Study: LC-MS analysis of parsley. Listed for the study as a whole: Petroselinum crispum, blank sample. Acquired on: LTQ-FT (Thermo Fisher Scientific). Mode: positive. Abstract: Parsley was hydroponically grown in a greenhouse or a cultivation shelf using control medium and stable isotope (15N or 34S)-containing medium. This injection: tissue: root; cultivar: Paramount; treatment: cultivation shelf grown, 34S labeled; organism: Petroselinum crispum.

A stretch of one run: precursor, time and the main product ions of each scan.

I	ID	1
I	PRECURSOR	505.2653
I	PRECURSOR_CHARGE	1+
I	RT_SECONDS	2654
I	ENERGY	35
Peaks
[243.1180:6]
[308.0158:7]
[343.1566:40]
[364.0795:9]
[373.1707:16]
[374.3848:12]
[391.1933:14]
[422.5186:20]
[432.0802:19]
[440.1470:10]
[440.8590:45]
[443.5363:8]
[445.4172:8]
[456.5006:14]
[459.3492:9]
[462.2087:9]
[467.9646:27]
[473.2780:6]
[477.4477:11]
[487.2974:100]
[488.6664:28]
[496.0962:44]

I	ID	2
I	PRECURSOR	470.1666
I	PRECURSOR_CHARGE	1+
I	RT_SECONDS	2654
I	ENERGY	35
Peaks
[176.8933:8]
[278.1464:11]
[283.7674:8]
[308.7060:10]
[341.1947:100]
[347.3126:12]
[349.3599:15]
[365.0486:14]
[387.7906:10]
[392.4118:11]
[406.9928:10]
[425.3416:13]
[427.9655:10]
[434.2372:10]
[438.4112:8]
[447.7200:12]
[448.4747:12]
[451.2529:33]
[452.0850:89]
[453.3811:23]
[461.1130:58]
[461.9498:9]

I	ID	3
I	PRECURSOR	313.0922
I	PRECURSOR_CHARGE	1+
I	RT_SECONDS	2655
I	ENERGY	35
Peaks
[151.0419:100]
[162.9995:3]
[169.0581:9]
[295.1686:50]

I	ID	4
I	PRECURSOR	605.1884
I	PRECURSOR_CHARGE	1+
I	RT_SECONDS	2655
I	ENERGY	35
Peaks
[279.1193:5]
[289.2785:4]
[339.2462:13]
[357.1799:25]
[443.4545:4]
[457.4297:8]
[475.2869:6]
[476.4190:8]
[489.3954:4]
[503.2792:15]
[531.7706:34]
[540.7471:100]
[542.9476:5]
[558.2620:4]
[559.3380:7]
[561.2144:4]
[567.6273:13]
[569.2283:7]
[583.5798:4]
[586.4523:30]
[587.3671:23]
[596.1229:4]

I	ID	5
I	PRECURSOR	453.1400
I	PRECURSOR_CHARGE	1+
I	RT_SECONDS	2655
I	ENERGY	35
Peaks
[244.7496:33]
[265.2126:19]
[275.0128:22]
[311.3107:26]
[328.2769:24]
[379.6967:33]
[385.2447:26]
[388.6866:96]
[401.2811:33]
[404.9361:43]
[406.6737:48]
[415.7618:22]
[417.3210:46]
[434.2570:85]
[435.0909:100]
[435.9624:22]
[444.4414:48]

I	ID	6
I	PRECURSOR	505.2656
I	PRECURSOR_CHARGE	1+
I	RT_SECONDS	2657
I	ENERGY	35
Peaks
[205.0844:8]
[216.2223:8]
[301.1937:12]
[306.8603:10]
[324.0700:12]
[326.1175:9]
[343.0804:66]
[358.0762:10]
[369.1834:8]
[373.2772:25]
[382.2752:13]
[383.3889:19]
[389.3169:14]
[415.2400:11]
[431.2794:14]
[440.9284:45]
[450.8250:8]
[459.1695:8]
[477.2039:10]
[477.9092:13]
[487.2902:100]
[496.2305:23]

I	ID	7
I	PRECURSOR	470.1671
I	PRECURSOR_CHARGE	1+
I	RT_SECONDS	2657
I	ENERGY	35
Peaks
[193.0228:5]
[266.2115:8]
[303.3142:5]
[315.0702:5]
[327.3754:4]
[341.2043:100]
[375.2816:4]
[425.9212:9]
[434.4355:13]
[435.7366:6]
[451.3620:61]
[452.1533:24]
[453.3230:14]
[456.0981:7]
[460.9680:20]

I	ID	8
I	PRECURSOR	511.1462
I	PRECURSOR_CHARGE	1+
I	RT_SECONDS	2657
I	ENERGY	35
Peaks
[203.1047:3]
[245.0653:100]
[263.1944:40]
[437.7785:2]
[467.7953:3]
[493.1044:91]

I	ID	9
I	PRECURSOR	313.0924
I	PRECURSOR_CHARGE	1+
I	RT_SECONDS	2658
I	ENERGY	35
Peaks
[150.9479:100]
[169.0344:11]
[295.1487:53]

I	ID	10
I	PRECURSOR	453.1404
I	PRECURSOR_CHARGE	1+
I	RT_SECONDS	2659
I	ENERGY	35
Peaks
[227.0359:8]
[243.0902:18]
[288.9921:38]
[330.3805:7]
[347.3216:9]
[351.2986:13]
[386.7276:38]
[389.7748:22]
[406.8058:26]
[407.9670:8]
[409.3071:22]
[417.4585:18]
[435.2094:100]
[443.8588:17]
[445.0376:21]

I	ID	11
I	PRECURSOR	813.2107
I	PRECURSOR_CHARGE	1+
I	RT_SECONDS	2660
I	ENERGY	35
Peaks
[271.1486:52]
[403.2679:3]
[433.1556:6]
[475.2709:3]
[519.1453:100]
[565.1948:4]
[651.1541:80]
[795.1660:3]

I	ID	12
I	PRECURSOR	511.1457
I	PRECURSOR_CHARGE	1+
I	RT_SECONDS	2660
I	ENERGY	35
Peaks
[191.0003:3]
[245.0585:100]
[263.0958:44]
[446.6769:2]
[493.1561:93]

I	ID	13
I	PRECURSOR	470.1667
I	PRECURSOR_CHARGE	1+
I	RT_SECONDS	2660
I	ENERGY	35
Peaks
[244.0168:6]
[256.8181:20]
[277.2166:6]
[305.8885:7]
[341.2292:30]
[353.2331:6]
[376.7356:6]
[396.2667:16]
[397.1536:12]
[405.8972:11]
[407.1996:18]
[422.9341:6]
[424.3560:11]
[434.4674:10]
[438.9906:13]
[447.0763:10]
[451.3351:30]
[452.2892:100]
[453.2422:7]
[458.3539:8]
[461.1192:27]

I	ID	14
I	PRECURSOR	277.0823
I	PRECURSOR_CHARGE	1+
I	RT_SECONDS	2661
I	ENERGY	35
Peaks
[129.9683:68]
[151.0603:6]
[160.0676:3]
[160.9613:2]
[187.0146:39]
[188.0872:50]
[205.0397:19]
[215.0092:37]
[216.0729:4]
[231.0695:11]
[233.1199:31]
[235.2026:6]
[249.1092:4]
[259.1266:100]

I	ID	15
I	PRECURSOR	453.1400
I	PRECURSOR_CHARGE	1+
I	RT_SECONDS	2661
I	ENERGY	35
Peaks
[289.0897:11]
[311.1063:8]
[311.9315:15]
[317.3416:15]
[345.9650:9]
[350.3845:14]
[367.2907:10]
[378.1729:11]
[409.4119:48]
[417.1966:19]
[425.2150:10]
[431.3589:12]
[434.6604:71]
[435.3929:100]
[436.7278:21]

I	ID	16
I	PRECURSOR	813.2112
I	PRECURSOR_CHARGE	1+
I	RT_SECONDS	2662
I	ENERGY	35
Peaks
[271.0557:52]
[403.2904:3]
[433.2012:6]
[519.1486:100]
[565.1492:3]
[651.1509:76]
[795.1530:3]

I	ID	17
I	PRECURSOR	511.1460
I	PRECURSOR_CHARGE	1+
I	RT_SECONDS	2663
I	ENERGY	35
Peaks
[191.0220:3]
[245.0765:100]
[263.1404:42]
[437.7823:2]
[493.1119:86]

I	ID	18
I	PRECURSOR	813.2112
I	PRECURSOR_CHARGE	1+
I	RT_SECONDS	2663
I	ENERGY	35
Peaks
[271.0566:41]
[272.1819:5]
[403.2559:2]
[433.1450:5]
[475.1467:2]
[519.1967:100]
[520.2745:16]
[565.2433:3]
[651.1546:72]
[652.2170:14]

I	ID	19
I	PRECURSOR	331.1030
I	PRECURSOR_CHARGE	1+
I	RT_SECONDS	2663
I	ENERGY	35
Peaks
[137.9987:9]
[209.2335:7]
[229.2057:5]
[230.8583:2]
[253.0703:3]
[267.1259:2]
[285.3083:4]
[295.8307:2]
[313.1029:100]
[322.3116:4]

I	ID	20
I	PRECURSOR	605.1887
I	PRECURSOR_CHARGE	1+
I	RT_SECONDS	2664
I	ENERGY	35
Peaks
[310.1963:3]
[339.0919:3]
[357.1984:18]
[476.3021:6]
[489.2826:3]
[503.3254:8]
[505.1377:2]
[531.5458:18]
[540.6252:100]
[541.3610:5]
[556.9158:4]
[567.5966:7]
[569.1586:4]
[573.2556:3]
[574.6223:2]
[586.4438:11]
[587.2951:12]
[595.6985:8]

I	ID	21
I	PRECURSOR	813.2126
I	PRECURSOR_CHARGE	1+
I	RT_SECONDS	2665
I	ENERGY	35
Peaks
[271.1915:46]
[403.3002:3]
[433.1736:4]
[475.1102:2]
[519.2397:100]
[565.1673:3]
[651.2791:71]
[727.0289:2]
[795.1924:2]

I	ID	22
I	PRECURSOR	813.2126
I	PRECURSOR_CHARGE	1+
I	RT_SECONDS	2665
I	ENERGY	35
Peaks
[271.1133:47]
[272.0624:6]
[403.2310:2]
[433.1484:7]
[475.1208:3]
[519.1767:100]
[520.2278:19]
[565.2054:2]
[651.1788:78]
[652.2737:18]

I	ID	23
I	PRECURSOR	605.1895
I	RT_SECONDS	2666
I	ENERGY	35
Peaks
[339.1147:10]
[357.2131:16]
[421.2884:3]
[441.8456:3]
[467.4471:3]
[471.2374:2]
[476.3107:7]
[489.1944:15]
[503.1527:5]
[531.7788:27]
[540.6702:100]
[541.3467:11]
[543.1321:2]
[561.5734:2]
[567.7098:10]
[568.6237:7]
[569.3594:2]
[583.2576:5]
[586.3873:6]
[587.3299:17]
[593.8120:2]

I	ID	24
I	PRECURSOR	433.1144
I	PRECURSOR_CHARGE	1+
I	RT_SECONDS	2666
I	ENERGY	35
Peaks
[271.1511:100]
[414.4287:4]
[415.2102:6]

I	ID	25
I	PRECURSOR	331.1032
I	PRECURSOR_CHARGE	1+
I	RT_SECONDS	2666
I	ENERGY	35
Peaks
[130.1659:8]
[137.8928:7]
[168.9365:4]
[174.1116:5]
[177.0576:3]
[205.9854:3]
[207.2645:3]
[229.0342:9]
[244.2444:3]
[259.1315:5]
[284.3239:8]
[285.3491:18]
[289.9343:3]
[299.0061:5]
[303.3586:7]
[309.9853:18]
[312.6604:84]
[313.2960:100]
[315.9872:9]
[321.7240:6]
[322.7261:3]
[324.9760:6]

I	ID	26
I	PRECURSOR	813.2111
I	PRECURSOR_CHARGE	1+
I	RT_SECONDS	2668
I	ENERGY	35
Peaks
[271.1658:44]
[272.2121:7]
[433.1795:5]
[519.2010:100]
[520.1215:21]
[565.2095:2]
[651.1641:67]
[652.1746:19]
[727.2485:2]

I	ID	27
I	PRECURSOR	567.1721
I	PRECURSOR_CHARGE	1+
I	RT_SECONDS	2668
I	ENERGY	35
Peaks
[271.1779:25]
[272.2159:22]
[273.1052:14]
[315.1721:18]
[319.2201:12]
[369.0997:13]
[387.1227:6]
[391.1782:42]
[405.1267:100]
[434.1482:29]
[435.0737:31]
[447.3043:6]
[459.0887:6]
[463.1602:11]
[523.3971:6]
[530.0829:17]
[531.2092:7]
[548.3228:24]
[549.2468:46]
[550.4678:8]
[557.6656:11]
[558.6256:7]

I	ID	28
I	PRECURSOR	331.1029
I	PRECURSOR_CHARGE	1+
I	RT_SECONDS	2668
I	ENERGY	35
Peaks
[130.0396:3]
[209.1581:3]
[230.2810:3]
[278.9896:3]
[284.3156:3]
[285.2039:5]
[299.2189:2]
[312.9634:100]
[313.7632:4]
[315.1915:3]
[324.9052:7]

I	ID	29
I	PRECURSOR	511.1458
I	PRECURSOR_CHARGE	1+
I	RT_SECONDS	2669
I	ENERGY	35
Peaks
[245.1552:82]
[246.1239:74]
[263.1079:27]
[264.1551:39]
[335.2958:3]
[336.3405:3]
[395.1001:2]
[429.7972:3]
[437.9829:3]
[446.8871:11]
[447.6962:2]
[467.5635:3]
[493.4725:33]
[494.2706:100]
[495.0958:2]
[503.3525:7]

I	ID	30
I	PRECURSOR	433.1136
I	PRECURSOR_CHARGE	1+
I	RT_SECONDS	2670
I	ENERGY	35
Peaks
[271.1530:100]
[415.1577:3]

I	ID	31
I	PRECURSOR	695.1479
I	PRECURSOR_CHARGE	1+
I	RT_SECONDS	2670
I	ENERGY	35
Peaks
[271.1216:100]
[433.1624:5]
[475.1932:4]
[519.2137:25]
[609.1605:25]
[651.2701:4]
[676.5446:3]
[677.2980:5]

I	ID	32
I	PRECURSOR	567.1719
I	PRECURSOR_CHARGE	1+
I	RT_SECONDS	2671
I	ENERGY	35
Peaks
[271.2191:16]
[272.1842:15]
[273.1621:12]
[315.1783:19]
[318.9692:7]
[369.1483:10]
[387.1861:5]
[391.1148:22]
[405.0804:100]
[417.0592:6]
[433.1310:5]
[434.1843:12]
[435.0764:34]
[437.2736:6]
[459.2422:11]
[463.1824:11]
[530.3865:7]
[531.2737:11]
[548.4373:17]
[549.1949:29]
[553.1902:5]
[557.3002:5]

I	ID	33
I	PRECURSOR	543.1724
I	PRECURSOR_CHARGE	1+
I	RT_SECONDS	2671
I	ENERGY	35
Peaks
[310.0545:40]
[314.2090:18]
[332.1848:50]
[412.3777:13]
[426.3753:12]
[460.1020:16]
[468.4254:24]
[477.9557:100]
[478.8682:30]
[495.2996:17]
[503.1892:28]
[505.9196:23]
[512.3887:12]
[517.0829:35]
[517.9211:25]
[524.3315:61]
[525.3204:77]
[526.1967:42]
[527.2435:23]
[533.3162:66]
[534.0941:79]
[534.9390:13]

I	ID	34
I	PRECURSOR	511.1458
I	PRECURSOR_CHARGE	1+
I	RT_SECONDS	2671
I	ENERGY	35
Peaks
[245.0866:60]
[246.1559:60]
[263.1541:24]
[264.1340:26]
[335.1196:5]
[379.1822:3]
[438.4247:8]
[446.7451:5]
[447.4673:17]
[493.4476:17]
[494.2263:100]
[502.9563:9]
[503.9808:4]

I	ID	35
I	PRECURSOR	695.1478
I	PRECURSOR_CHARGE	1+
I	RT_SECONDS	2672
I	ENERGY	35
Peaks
[271.0956:100]
[433.2060:3]
[501.2957:2]
[519.1541:25]
[609.2118:25]
[651.2026:4]
[677.2933:4]

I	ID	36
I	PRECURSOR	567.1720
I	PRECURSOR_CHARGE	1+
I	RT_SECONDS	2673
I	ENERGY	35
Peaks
[271.1293:13]
[272.2097:15]
[273.1036:11]
[285.0770:4]
[315.2736:13]
[318.3030:6]
[319.0885:8]
[369.2061:15]
[387.2471:5]
[391.2322:37]
[405.1205:100]
[411.2072:4]
[417.0231:6]
[434.3896:26]
[435.0864:30]
[459.1000:11]
[463.2283:9]
[485.5046:9]
[531.2180:18]
[547.8649:7]
[548.9697:33]
[557.2994:5]

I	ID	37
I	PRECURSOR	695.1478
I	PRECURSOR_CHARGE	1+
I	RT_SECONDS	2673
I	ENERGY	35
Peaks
[271.1112:100]
[272.1052:13]
[313.1970:2]
[433.2108:3]
[475.2110:3]
[501.2224:2]
[519.1685:24]
[520.1923:4]
[609.1412:23]
[610.2311:6]
[651.1985:5]
[677.1584:5]

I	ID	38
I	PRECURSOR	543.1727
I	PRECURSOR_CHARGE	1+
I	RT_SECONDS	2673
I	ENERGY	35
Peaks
[314.2901:21]
[332.1605:36]
[363.2169:22]
[420.3117:13]
[426.0113:13]
[438.6924:11]
[459.7177:15]
[460.9281:14]
[468.6527:30]
[477.9321:60]
[478.6980:14]
[503.4343:20]
[505.8765:19]
[512.0413:23]
[517.2364:24]
[518.2007:10]
[521.3181:21]
[524.3150:34]
[525.2687:93]
[526.2516:12]
[533.4313:100]
[534.3876:68]

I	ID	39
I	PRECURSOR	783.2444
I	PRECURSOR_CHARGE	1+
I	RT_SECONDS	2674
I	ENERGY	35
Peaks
[271.1195:66]
[313.0162:3]
[367.2633:2]
[403.1174:9]
[433.1625:18]
[463.0696:2]
[519.1803:10]
[534.9138:2]
[565.2054:7]
[607.2055:2]
[628.1112:3]
[643.2057:3]
[651.2023:100]
[653.1938:10]
[716.2250:4]
[761.6458:2]
[764.1589:7]
[765.3067:4]

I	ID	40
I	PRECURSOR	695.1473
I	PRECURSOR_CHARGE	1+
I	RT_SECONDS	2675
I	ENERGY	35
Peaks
[271.0784:100]
[313.1712:2]
[433.1389:3]
[475.2031:3]
[519.1499:23]
[609.1585:25]
[651.1997:4]
[677.3549:4]

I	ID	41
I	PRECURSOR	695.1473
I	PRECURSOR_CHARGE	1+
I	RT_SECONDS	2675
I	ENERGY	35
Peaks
[271.1168:100]
[272.1896:9]
[313.1623:2]
[433.1215:2]
[475.2271:2]
[519.1445:23]
[520.1243:5]
[609.1605:23]
[610.2682:4]
[651.1800:4]
[677.1414:5]

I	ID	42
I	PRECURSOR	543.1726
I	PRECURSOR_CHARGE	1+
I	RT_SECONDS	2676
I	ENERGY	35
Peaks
[332.2223:30]
[381.1984:19]
[395.3618:12]
[429.9120:11]
[457.1535:19]
[461.1949:14]
[468.9611:70]
[469.7515:29]
[477.8638:100]
[496.5479:26]
[498.2430:11]
[503.3828:28]
[504.9822:32]
[505.7022:21]
[512.1926:24]
[517.4672:13]
[521.2338:35]
[524.3871:67]
[525.4564:78]
[526.4156:35]
[533.2049:58]
[534.0815:82]

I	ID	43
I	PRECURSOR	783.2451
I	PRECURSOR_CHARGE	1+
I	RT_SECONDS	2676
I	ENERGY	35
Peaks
[263.2117:2]
[271.1722:90]
[363.2791:2]
[403.2074:9]
[433.2551:23]
[475.0543:3]
[489.0460:10]
[519.2419:10]
[535.3193:16]
[565.2070:19]
[571.3886:3]
[619.9898:3]
[643.0115:3]
[651.1612:100]
[653.3487:13]
[738.2816:3]
[743.5161:3]
[764.5707:7]
[765.4716:12]
[767.0370:2]

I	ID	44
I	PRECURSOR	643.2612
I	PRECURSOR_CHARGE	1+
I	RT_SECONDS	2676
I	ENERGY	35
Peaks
[277.0337:3]
[306.9913:4]
[398.7180:3]
[504.5669:6]
[505.2656:14]
[513.7335:9]
[514.4153:10]
[518.8054:3]
[532.3433:11]
[540.5143:3]
[541.3057:13]
[541.9596:3]
[560.9006:8]
[569.0148:6]
[569.8512:83]
[578.2309:15]
[578.8893:100]
[597.0130:3]
[597.6784:4]
[606.3691:4]
[625.2474:7]
[634.3672:12]

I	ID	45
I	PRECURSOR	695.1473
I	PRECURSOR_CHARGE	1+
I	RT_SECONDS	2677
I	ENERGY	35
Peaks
[271.1050:100]
[272.1143:9]
[433.0778:3]
[475.2066:3]
[519.2069:25]
[520.2771:4]
[609.1974:25]
[610.1721:4]
[651.2076:5]
[677.1535:5]

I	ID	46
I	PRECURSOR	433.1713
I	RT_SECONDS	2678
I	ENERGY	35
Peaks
[271.0773:100]
[397.1386:2]
[414.2433:4]
[415.1902:9]

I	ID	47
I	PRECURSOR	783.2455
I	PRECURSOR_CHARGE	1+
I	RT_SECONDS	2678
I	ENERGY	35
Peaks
[269.0995:3]
[271.1260:97]
[313.2331:5]
[333.2386:3]
[403.2019:6]
[415.2654:4]
[426.8958:6]
[433.1513:27]
[445.4910:2]
[489.1716:17]
[519.1764:14]
[535.2292:24]
[547.6255:3]
[565.3019:16]
[589.3943:3]
[646.9174:3]
[651.1665:100]
[653.1926:11]
[692.9253:2]
[715.3964:3]
[764.0656:3]
[764.7015:6]

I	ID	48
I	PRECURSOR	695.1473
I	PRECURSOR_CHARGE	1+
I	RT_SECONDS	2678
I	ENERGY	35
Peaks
[271.0748:100]
[272.1039:75]
[273.1500:10]
[313.2010:2]
[434.2094:3]
[476.2321:3]
[519.1843:10]
[520.1769:27]
[521.2108:8]
[609.1826:4]
[610.1208:28]
[611.2981:9]
[652.2614:6]
[678.2096:9]
[679.2601:3]

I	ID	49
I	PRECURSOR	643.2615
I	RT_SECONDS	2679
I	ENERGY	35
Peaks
[463.3890:2]
[480.3840:3]
[505.0978:18]
[505.8467:3]
[510.2401:2]
[514.2776:13]
[523.0483:5]
[527.3032:3]
[532.1863:6]
[532.7879:9]
[541.2038:4]
[541.8959:2]
[557.0674:2]
[560.7899:2]
[561.5095:6]
[569.6734:59]
[570.3358:12]
[578.6731:100]
[579.3799:8]
[599.5049:2]
[625.3143:6]
[633.8498:9]

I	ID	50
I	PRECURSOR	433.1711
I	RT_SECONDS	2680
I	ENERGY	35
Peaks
[139.1093:5]
[167.1575:3]
[172.9073:2]
[184.9542:5]
[271.1514:100]
[276.9541:5]
[329.0694:2]
[373.2231:3]
[387.2199:3]
[397.1439:3]
[414.2635:6]
[415.2327:15]

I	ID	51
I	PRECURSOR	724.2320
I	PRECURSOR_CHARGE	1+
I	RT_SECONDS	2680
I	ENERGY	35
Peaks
[211.0940:17]
[212.9940:7]
[230.9398:12]
[249.0161:6]
[273.0899:9]
[319.1952:11]
[321.1215:8]
[339.1035:17]
[357.0930:17]
[405.2787:5]
[423.0985:5]
[425.1599:21]
[441.2361:5]
[443.0908:48]
[459.0267:9]
[461.0529:100]
[476.2167:5]
[478.9512:68]
[496.9471:5]
[561.3682:2]
[705.3126:3]
[706.4528:3]

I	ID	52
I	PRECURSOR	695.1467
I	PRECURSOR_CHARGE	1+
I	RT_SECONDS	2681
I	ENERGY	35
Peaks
[271.0941:100]
[272.0389:79]
[273.1211:12]
[434.1964:2]
[502.2928:2]
[519.1573:9]
[520.1382:30]
[521.1813:8]
[609.1833:6]
[610.1532:34]
[611.2936:11]
[652.1909:8]
[653.1624:2]
[678.1308:7]
[679.2901:4]

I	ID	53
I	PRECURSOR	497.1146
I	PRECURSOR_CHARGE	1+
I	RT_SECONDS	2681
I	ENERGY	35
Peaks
[203.8839:11]
[205.1994:6]
[219.2078:6]
[264.0647:45]
[287.1151:9]
[311.2438:7]
[322.2614:6]
[328.2884:14]
[362.8450:6]
[373.4569:7]
[389.3349:14]
[409.2272:7]
[411.3004:15]
[432.4954:26]
[435.4332:8]
[453.3118:33]
[458.8790:6]
[461.5340:17]
[469.3276:6]
[479.1369:100]
[484.9445:8]
[487.7617:6]

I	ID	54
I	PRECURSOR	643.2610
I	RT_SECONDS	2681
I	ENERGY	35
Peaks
[264.8241:2]
[307.0115:3]
[403.9966:3]
[480.8097:2]
[505.5438:13]
[514.0905:20]
[514.7645:3]
[532.5480:16]
[541.3630:5]
[542.8465:3]
[557.6503:3]
[569.6888:75]
[570.3604:25]
[578.6327:100]
[579.4828:9]
[596.8726:4]
[599.2503:10]
[605.9908:9]
[613.7054:3]
[621.7823:2]
[625.1584:8]
[634.2482:8]

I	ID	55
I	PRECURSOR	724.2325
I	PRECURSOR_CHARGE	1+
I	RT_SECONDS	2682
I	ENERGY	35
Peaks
[211.1125:20]
[213.0105:13]
[230.9542:11]
[235.1745:3]
[249.1257:6]
[273.0829:12]
[301.1411:3]
[319.2360:14]
[320.9628:5]
[338.9642:25]
[357.0569:20]
[405.2064:6]
[423.0592:6]
[425.1328:21]
[441.1954:6]
[443.1003:50]
[459.0573:9]
[461.1928:100]
[476.0092:3]
[479.0070:81]
[496.5328:5]
[497.1689:7]

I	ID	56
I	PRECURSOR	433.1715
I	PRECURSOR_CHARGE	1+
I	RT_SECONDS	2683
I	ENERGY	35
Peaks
[139.0308:7]
[157.0197:2]
[167.1743:3]
[173.0031:4]
[184.9304:7]
[271.1548:100]
[276.8812:6]
[301.2362:2]
[319.0615:2]
[328.9929:3]
[373.2136:9]
[387.3209:3]
[397.1745:8]
[414.2048:7]
[415.1762:27]

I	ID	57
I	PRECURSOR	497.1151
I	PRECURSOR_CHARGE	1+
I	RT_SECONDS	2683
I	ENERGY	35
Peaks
[245.1775:6]
[246.0751:7]
[264.0526:21]
[293.2382:8]
[311.2102:7]
[321.0945:5]
[322.1516:15]
[374.1956:6]
[379.3140:5]
[411.3970:4]
[431.2556:6]
[432.7438:8]
[436.2415:10]
[448.2944:6]
[453.3520:39]
[455.8652:12]
[461.2021:23]
[478.5733:24]
[479.3150:100]
[488.1289:7]

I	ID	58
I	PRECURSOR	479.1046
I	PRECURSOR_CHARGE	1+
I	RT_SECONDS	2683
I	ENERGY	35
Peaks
[193.0721:7]
[235.0574:4]
[249.2737:6]
[262.7532:4]
[299.2681:5]
[315.7349:4]
[317.2401:10]
[321.2275:4]
[327.1330:10]
[339.1376:14]
[388.3799:8]
[404.8291:11]
[407.2000:12]
[419.0545:6]
[443.3285:6]
[446.7220:6]
[451.3655:7]
[456.4384:8]
[460.4164:13]
[461.2621:100]
[462.4460:22]
[469.2394:10]

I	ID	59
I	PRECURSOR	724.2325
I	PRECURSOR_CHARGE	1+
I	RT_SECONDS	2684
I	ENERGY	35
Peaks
[211.1027:13]
[213.0798:8]
[230.9120:13]
[235.0963:3]
[249.0598:4]
[273.1303:9]
[301.1326:4]
[319.2891:10]
[321.0163:5]
[339.0201:23]
[357.0350:18]
[405.0972:5]
[423.0654:5]
[425.1047:16]
[441.1422:7]
[443.0457:42]
[459.0645:7]
[461.0242:100]
[462.0667:3]
[476.0207:5]
[479.0013:73]
[496.9610:13]

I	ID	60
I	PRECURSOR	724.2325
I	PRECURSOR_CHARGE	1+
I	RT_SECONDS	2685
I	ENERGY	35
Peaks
[211.0928:14]
[213.0407:9]
[231.0300:11]
[235.1008:3]
[249.0407:6]
[266.1439:3]
[272.9999:10]
[301.2544:3]
[319.2114:9]
[321.0259:7]
[339.0797:23]
[357.0109:17]
[405.1674:4]
[423.1484:5]
[425.0225:17]
[441.0610:7]
[443.1796:39]
[459.2327:6]
[461.1227:100]
[476.1669:5]
[479.0283:66]
[496.9948:11]
